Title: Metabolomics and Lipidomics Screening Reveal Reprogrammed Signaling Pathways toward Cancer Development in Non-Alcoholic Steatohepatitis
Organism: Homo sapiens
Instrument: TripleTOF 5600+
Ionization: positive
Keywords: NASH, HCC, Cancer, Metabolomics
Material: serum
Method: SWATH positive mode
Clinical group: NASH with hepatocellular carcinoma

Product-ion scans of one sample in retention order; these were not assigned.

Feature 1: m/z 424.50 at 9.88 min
+++ 33-100%	409.0533, 377.1055, 299.1380
++ 8-33%	410.0548, 393.0814, 411.1353, 411.0582, 422.0576, 409.1751, 359.1218, 421.1676, 112.8943, 360.0466, 221.0787, 295.1030, 406.2455, 355.1306, 403.1430, 378.0454, 301.1093, 413.1497, 401.2892

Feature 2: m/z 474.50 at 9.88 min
+++ 33-100%	341.2098, 468.2487, 341.0171, 344.1719, 393.0800, 445.1207
++ 8-33%	343.1689, 221.0809, 469.2394, 464.2029, 446.1210, 429.0870, 147.0648, 377.0993, 303.0490, 112.8946, 447.1190, 369.1252, 89.0601, 207.0333, 462.2220, 424.1567

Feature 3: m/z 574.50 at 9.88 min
+++ 33-100%	383.0109, 567.2887, 303.0529, 568.2835, 551.3132, 551.2508, 553.2700
++ 8-33%	377.1220, 393.0795, 464.1874, 479.0969, 569.3013, 560.3287, 133.0873, 561.3461, 556.2495, 557.1962, 545.3525, 553.3295, 571.2599, 559.1965, 541.3079

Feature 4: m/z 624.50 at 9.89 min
+++ 33-100%	610.1909, 611.1826, 355.0702, 612.1807, 613.3217, 607.3004
++ 8-33%	619.3842, 608.3467, 601.2665, 611.3077, 617.2542, 613.2162, 620.3975, 301.1169, 620.2541, 356.0728, 621.2682, 604.3403, 221.0856, 357.0682, 133.0840, 393.0802

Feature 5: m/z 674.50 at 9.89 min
+++ 33-100%	657.3497, 355.1283, 663.4236, 671.3239, 655.3349
++ 8-33%	658.3510, 667.2553, 651.2702, 664.4161, 669.3114, 661.2731, 659.3484, 393.0828, 663.2693, 409.0586, 356.1298, 177.1106, 660.3445, 429.0878, 664.3061, 666.3452, 133.0860

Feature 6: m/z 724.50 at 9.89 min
+++ 33-100%	701.3729, 702.3754, 393.0821
++ 8-33%	371.0982, 377.1052, 703.3802, 709.2460, 717.3774, 715.3556, 409.0619, 704.3771, 713.3389, 710.2620
+ 0-8%	711.2896, 712.2134, 699.7869, 707.4305, 718.3829, 715.2030, 177.0870, 714.3400, 378.1142

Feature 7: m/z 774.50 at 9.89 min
+++ 33-100%	757.3535, 761.3898, 759.2336, 759.3752, 763.4032, 758.2304, 767.3484, 760.3781, 764.3934, 755.3245, 756.3831, 766.4697, 409.0537, 770.9261, 763.1840, 769.2964, 760.4606, 768.2413, 393.0803, 769.8726, 769.2109, 771.4208

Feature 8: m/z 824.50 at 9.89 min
+++ 33-100%	816.3105, 803.4108, 820.5021, 815.9186, 821.2747, 802.3077, 819.2858, 803.9071, 824.5040, 815.7079, 820.3074, 805.3947, 819.7247, 801.4056, 814.9632, 807.4659, 818.3146, 821.1322, 811.4000, 806.4207, 805.0015, 805.1176

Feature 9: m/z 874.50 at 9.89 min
+++ 33-100%	860.7310, 870.5402, 871.3447, 867.5320, 861.3292, 863.7311, 864.5318, 863.3239, 860.5158, 872.5233, 853.0365, 856.4583, 871.1844, 864.3101, 857.2976, 853.2908, 409.0580, 871.5165, 868.4884, 863.0316, 870.9542, 872.7051

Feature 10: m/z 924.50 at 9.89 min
+++ 33-100%	909.3044, 909.5292, 915.3071, 904.8090, 904.2944, 912.5676, 905.5490, 908.8077, 901.5530, 909.8094, 921.9655, 908.5604, 905.0651, 918.5440, 901.7859, 902.3181, 907.2563, 909.1630, 905.3433, 914.5607, 903.5363, 901.3848

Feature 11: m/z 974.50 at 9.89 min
+++ 33-100%	964.5884, 964.3475, 964.8398, 965.0929, 958.5575, 966.3203, 956.1860, 967.2830, 965.3263, 958.1042, 957.5787, 936.5889, 968.5662, 949.5125, 963.8145, 966.6024, 970.0912, 959.5934, 939.8370, 961.5674, 942.4783, 941.9459

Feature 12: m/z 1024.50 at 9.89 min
+++ 33-100%	1020.1296, 1017.2974, 1020.3917, 1006.0096, 1019.6165, 1013.6130, 1005.6057, 1011.3536, 1016.3904, 1000.6023, 1004.5901, 1010.0880, 1016.1766, 1002.3403, 1019.8827, 1022.0579, 1016.0251, 1017.6023, 992.8566, 1000.7809, 1001.4730, 992.1135
